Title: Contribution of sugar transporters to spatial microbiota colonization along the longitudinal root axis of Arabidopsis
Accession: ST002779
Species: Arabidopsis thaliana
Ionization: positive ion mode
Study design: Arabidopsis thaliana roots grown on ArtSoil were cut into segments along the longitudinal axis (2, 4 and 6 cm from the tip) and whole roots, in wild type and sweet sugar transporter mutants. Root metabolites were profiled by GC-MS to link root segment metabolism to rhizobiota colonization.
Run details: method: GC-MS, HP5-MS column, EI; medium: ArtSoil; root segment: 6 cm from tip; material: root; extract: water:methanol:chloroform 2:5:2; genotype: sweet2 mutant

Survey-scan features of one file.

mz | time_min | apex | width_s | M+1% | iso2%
146.1 | 7.14 | 5.7e5 | 1 | - | -
160.0 | 7.14 | 3.5e5 | 1 | 16 | 26
86.0 | 7.14 | 3.4e5 | 1 | 13 | 15
131.0 | 7.14 | 2.5e5 | 1 | - | -
103.0 | 7.14 | 2.1e5 | 1 | 13 | 14
205.1 | 7.14 | 1.8e5 | 1 | 19 | 11
190.1 | 7.14 | 1.7e5 | 1 | 19 | 8
174.0 | 7.14 | 1.2e5 | 1 | - | -
117.0 | 7.14 | 9.0e4 | 1 | - | -
132.0 | 7.14 | 8.4e4 | 1 | - | -
119.0 | 7.14 | 7.8e4 | 1 | 15 | 8
163.0 | 7.14 | 7.1e4 | 1 | 21 | 10
115.0 | 7.14 | 4.4e4 | 1 | - | -
130.0 | 7.14 | 4.2e4 | 2 | - | -
116.0 | 7.14 | 2.8e4 | 1 | - | -
144.0 | 7.14 | 2.3e4 | 1 | - | -
71.0 | 7.14 | 2.2e4 | 2 | - | -
188.0 | 7.14 | 1.7e4 | 1 | - | -
355.1 | 7.16 | 9.4e4 | 1 | 34 | 23
267.0 | 7.16 | 7.8e4 | 1 | 25 | 18
155.0 | 7.17 | 6.2e4 | 1 | 14 | 8
142.0 | 7.18 | 1.4e4 | 2 | - | -
113.1 | 7.18 | 1.3e4 | 2 | - | -
71.1 | 7.22 | 2.7e4 | 1 | - | -
86.1 | 7.28 | 2.5e4 | 1 | 9 | -
355.1 | 7.29 | 1.6e4 | 1 | 35 | 23
267.0 | 7.29 | 1.3e4 | 1 | 28 | 19
187.1 | 7.39 | 2.1e4 | 1 | 13 | 6
117.0 | 7.39 | 1.3e4 | 1 | 17 | -
180.1 | 7.47 | 3.6e4 | 1 | 13 | 5
73.1 | 7.52 | 8.5e4 | 2 | 10 | -
281.0 | 7.52 | 2.0e5 | 1 | 28 | 18
147.0 | 7.52 | 1.9e5 | 2 | 16 | 9
369.1 | 7.52 | 7.4e4 | 2 | 37 | 24
207.0 | 7.52 | 2.4e4 | 2 | 19 | 13
265.0 | 7.52 | 2.3e4 | 1 | 25 | 27
249.0 | 7.52 | 1.4e4 | 1 | 26 | -
86.1 | 7.53 | 1.7e4 | 2 | - | -
241.0 | 7.57 | 4.9e4 | 1 | 19 | 8
184.0 | 7.65 | 1.8e4 | 1 | 14 | 4
